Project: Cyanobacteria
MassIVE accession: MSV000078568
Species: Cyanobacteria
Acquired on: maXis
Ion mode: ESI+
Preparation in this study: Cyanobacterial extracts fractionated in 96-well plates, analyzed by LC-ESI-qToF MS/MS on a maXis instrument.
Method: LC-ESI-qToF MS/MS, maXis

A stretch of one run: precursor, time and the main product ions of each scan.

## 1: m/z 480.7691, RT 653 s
441.2961 100
442.2988 22
478.3182 11
354.8528 10
226.9562 9
443.3049 9
351.8199 8
279.1151 8
297.1674 8
297.0782 7
478.2805 7
138.0085 7
208.1389 7
330.2410 7
184.8833 7
243.9424 6
450.2468 6
414.1058 6
308.1703 6
459.3051 6
211.9450 6
283.1783 6

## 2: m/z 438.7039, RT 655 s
315.1564 100
436.3204 89
214.2527 82
400.1795 80
158.9609 76
317.3706 74
243.0107 72
252.1450 72
373.1581 71
233.9810 67
371.1852 63
96.0054 62
171.0601 59
197.9785 59
184.2154 58
70.0325 55
243.9389 55
436.4173 55
174.1155 54
155.0669 51
347.8042 51
395.2596 51

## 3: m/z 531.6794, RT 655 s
329.2084 100
529.3190 33
330.2106 28
358.2465 24
289.1744 23
529.4167 20
287.1987 16
290.1847 15
226.9481 14
528.4117 14
455.3138 13
287.1581 12
397.3088 12
491.3333 11
247.1656 10
204.1054 10
529.4750 10
208.1458 10
529.3671 10
140.1457 9
261.1777 9
362.2511 9

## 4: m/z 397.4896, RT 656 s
357.1425 100
102.9293 74
231.0866 72
371.8293 71
284.8117 70
320.3297 65
329.1456 61
395.2898 61
194.0010 59
289.0973 59
126.8918 58
290.9914 58
226.9557 55
332.1084 54
395.2146 54
193.0544 52
257.0207 52
355.2606 52
395.3152 49

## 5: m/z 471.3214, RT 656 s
172.1143 100
265.9630 97
116.0532 74
469.2883 63
226.9544 57
268.0254 54
117.0513 46
238.0490 33
288.0361 31
197.0807 28
271.1155 28
142.1334 28
289.0466 28
200.9483 27
469.3838 27
128.1409 27
166.0798 27
444.2501 27
270.0258 26
270.9731 26
303.0950 26
427.2769 26

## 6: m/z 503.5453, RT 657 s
437.2354 100
501.3780 88
501.3418 77
371.1654 70
362.2319 53
501.4142 52
232.1887 49
368.9880 49
149.1365 47
243.1253 47
320.8715 47
232.9807 45
228.9562 44
180.1096 43
437.8740 42
254.0439 42
250.8922 41
221.9808 40
205.1896 39
301.9668 39
400.2454 39
501.5289 39

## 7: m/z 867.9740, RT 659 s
438.5025 100
593.2744 80
592.2668 78
441.2943 51
455.3107 47
226.9499 45
594.2931 43
439.5044 39
533.2567 31
379.9077 21
865.6102 21
534.2687 20
216.9145 18
583.8753 18
473.0928 18
665.3480 17
531.3055 16
797.5866 16
197.9755 15
600.3740 14
257.1546 14
465.3399 14

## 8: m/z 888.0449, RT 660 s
455.3126 100
456.3195 28
447.8937 20
362.9311 13
226.9533 13
884.5366 10
498.9066 10
885.5632 10
473.1101 9
883.5594 8
293.1197 8
215.0870 8
295.1294 7
381.2916 7
460.3961 7
421.9023 7
587.4141 7
456.8441 7
243.9449 7
253.8885 7
264.9237 7
453.3496 7

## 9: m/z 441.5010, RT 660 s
438.5017 100
439.5063 58
439.2498 6
185.0944 6
371.1606 6
315.1591 3
439.7563 2
372.1650 2
186.0940 2
335.0733 2
376.2385 2
390.2319 2
439.2146 2
167.0066 2
306.9423 2
399.8845 2
399.2539 2
421.2077 2
308.9557 2
223.9682 2
274.1013 2
200.0636 2

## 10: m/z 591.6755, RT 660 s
391.2236 100
392.2290 39
432.2987 35
448.2946 27
449.2949 21
589.4541 19
433.2992 17
477.2924 16
533.3622 15
417.2755 14
151.0714 13
447.2889 11
393.2322 10
455.3116 9
419.2256 9
391.2729 8
492.5499 8
589.3233 7
476.2884 7
418.2759 7
589.4050 7
152.0751 7

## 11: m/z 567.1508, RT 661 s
313.1795 100
430.9129 100
226.9516 92
362.9271 87
158.9631 55
361.2592 36
294.9385 34
565.3362 33
90.9771 30
565.3774 30
442.3020 28
481.2936 28
340.2244 26
187.1050 23
431.9137 23
294.9721 22
565.4431 22
353.1971 21
477.2734 21
497.9026 21
283.3247 21
305.1765 21

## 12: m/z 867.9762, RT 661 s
592.2659 100
533.2556 98
593.2759 92
455.3134 83
441.2954 79
438.4999 59
594.2802 52
158.9616 42
362.9250 37
581.3550 32
431.2498 30
439.5081 29
363.1907 25
297.1815 23
294.9345 23
226.9520 20
513.2955 20
364.1949 18
817.5381 17
295.1277 17
311.1733 17
681.4451 17

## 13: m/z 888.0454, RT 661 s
455.3130 100
456.3149 31
593.2739 17
226.9470 13
883.5582 11
455.2657 9
441.2997 9
243.9344 9
886.4919 8
239.9712 8
363.2168 7
430.9259 7
202.0694 7
359.2691 7
562.4326 7
158.9647 7
869.5315 7
259.1620 6
884.4139 6
162.0027 6
178.0913 6
884.6004 6

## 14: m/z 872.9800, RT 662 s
455.3135 100
441.2996 53
593.2735 49
438.5012 34
869.5799 34
456.3253 29
226.9507 28
362.9282 22
868.5757 17
533.2595 15
442.2981 15
592.2641 14
243.9419 13
594.2802 13
440.5047 11
439.5100 11
870.5740 10
702.8394 10
174.9933 10
534.2677 9
307.8973 9
477.3739 9

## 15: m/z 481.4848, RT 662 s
441.2987 100
442.2993 31
443.3031 15
167.0351 14
316.1665 14
147.1171 12
478.3133 11
256.2991 9
304.7426 9
127.1452 9
202.9756 9
379.1310 9
174.9407 8
200.1088 8
439.2866 8
273.0124 8
133.9621 8
419.3849 8
479.3550 8
268.0906 8
470.9060 8
348.2643 8

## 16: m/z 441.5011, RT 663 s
438.5026 100
439.5064 79
371.1606 6
439.2902 6
315.1555 4
226.9488 3
439.2404 3
437.8748 2
296.2105 2
271.2498 2
306.9087 2
373.2308 2
167.0658 2
125.0651 2
171.0105 2
438.7846 2
343.1446 2
360.7075 2
389.1795 2
375.2491 2
427.3427 2
197.9755 2

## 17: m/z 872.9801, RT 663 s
455.3118 100
441.2942 81
594.2787 64
593.2684 43
533.2535 38
439.5064 35
226.9522 34
869.5798 30
438.5046 29
868.5781 27
592.2731 25
442.2991 21
362.9199 20
702.8696 17
295.1255 17
329.2105 17
456.3155 17
870.5861 17
458.2812 15
498.9268 14
314.1567 14
502.8815 14

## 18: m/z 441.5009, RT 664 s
438.5029 100
439.5064 98
372.1654 5
438.2307 5
371.1575 5
439.2326 4
315.1606 4
439.2793 3
436.8655 3
399.2467 3
439.4151 3
141.1600 3
306.9013 3
375.2586 3
217.1077 2
370.1503 2
389.1548 2
203.1737 2
375.2895 2
378.2824 2
420.9583 2
300.1989 2

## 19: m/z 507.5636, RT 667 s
284.2962 100
254.2865 62
216.9259 62
505.3124 62
441.2945 58
505.3452 56
282.3123 47
442.7701 46
421.2112 44
226.9492 43
263.1323 42
304.9676 42
371.1686 42
464.5111 41
240.2668 38
249.1426 37
387.2188 36
433.8524 36
236.0819 35
373.1543 34
175.9575 34
311.1167 33

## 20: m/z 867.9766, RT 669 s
593.2738 100
226.9506 96
455.3100 60
309.1379 42
432.2609 40
453.3061 40
295.1314 40
363.1932 39
865.5144 38
515.3522 38
362.9240 37
310.1522 36
667.4263 36
865.5309 36
229.1177 33
533.2603 33
438.5074 31
431.2525 30
499.3123 30
479.2826 30
312.0928 29
245.1514 28

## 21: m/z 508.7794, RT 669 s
469.3331 100
284.2908 94
256.2603 90
263.0611 71
506.3534 65
226.9447 64
440.9965 62
243.9381 60
298.3139 60
277.1800 59
124.1099 58
420.9904 57
506.5462 55
285.1219 54
443.3226 54
235.1350 52
254.2843 52
459.2302 52
258.2814 51
309.1019 50
334.2392 50
249.1415 49

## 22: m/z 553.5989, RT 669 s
497.2786 100
498.2795 17
551.6288 14
551.3497 11
441.2173 9
499.2883 9
550.6218 9
442.2179 6
209.0202 6
313.1744 4
492.5482 4
284.9171 4
385.1518 3
439.5396 3
515.2755 3
550.3147 3
479.2497 3
255.2052 3
386.1544 3
210.0192 3
379.0562 2
136.1118 2

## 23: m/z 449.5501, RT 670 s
187.0750 100
253.1200 69
225.0882 65
221.0938 56
211.0728 55
243.9391 55
226.9497 53
227.1035 47
171.0818 44
223.1132 41
367.2589 40
208.0903 36
172.0782 36
431.3276 34
238.0958 31
239.1011 31
212.0808 31
188.0790 30
211.1056 30
195.0800 28
210.0709 28
213.0882 28

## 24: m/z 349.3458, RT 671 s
347.2910 100
347.1375 18
347.1758 15
129.9870 13
197.9692 11
347.3501 10
331.1832 10
265.9600 10
283.0828 9

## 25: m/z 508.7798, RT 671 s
469.3263 100
249.1430 95
441.2977 86
256.2645 84
286.3112 81
470.3377 77
388.2681 63
505.4230 57
282.3251 52
469.3748 51
507.2271 50
227.2606 44
285.2986 43
308.2103 43
200.2065 43
223.1375 43
281.2480 41
333.2430 41
284.2965 40
471.0983 39
234.0712 39
348.8052 39

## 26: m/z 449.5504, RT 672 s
187.0750 100
253.1242 65
225.0917 39
226.9500 38
221.0943 36
197.0950 32
238.0987 30
211.1102 29
161.0590 28
171.0809 28
241.1209 26
239.1073 25
224.0832 25
243.9436 24
225.1288 24
211.0729 23
213.0909 23
199.0724 22
209.0941 22
227.1095 22
193.0996 21
207.1211 20

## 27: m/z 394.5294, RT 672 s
134.0959 100
120.9863 61
323.2640 55
135.0069 42
142.9407 42
130.8848 38
392.3802 36
226.9585 32
322.2517 31
107.9688 30
158.9686 28
135.1006 28
392.2482 28
302.2428 27
195.1189 26
379.3044 26
225.1813 26

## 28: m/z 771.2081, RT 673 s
226.9509 100
158.9631 35
430.9141 22
498.9012 22
362.9269 21
566.8890 19
634.8784 18
639.8843 14
293.9031 11
345.2625 10
276.1766 10
387.2188 10
159.9578 10
303.2363 10
767.4893 10
299.2032 9
295.9531 9
331.2200 9
327.1499 9
611.4947 9
757.5114 9
435.2624 9

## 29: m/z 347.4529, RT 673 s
345.2439 100
345.1540 56
284.1824 53
268.2530 50
281.0084 50
213.9561 47
302.9490 47
345.1167 43
235.9383 41
157.1396 40
292.1969 40
345.2997 40
133.0699 39
265.8860 38
253.0962 37
345.0724 37
169.1136 36
135.0024 35
279.1538 35
305.1658 35
328.1928 34

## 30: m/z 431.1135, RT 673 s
226.9521 100
158.9615 22
429.3153 16
153.0515 13
227.9538 12
182.9023 8
305.1414 8
362.9246 8
90.9751 8
184.8934 8
294.9346 8
429.1618 8
227.0782 7
296.9947 7
371.2495 7
197.0999 6
314.2973 6
411.3799 6
428.3008 6
429.2772 6
261.1353 6
391.2855 5
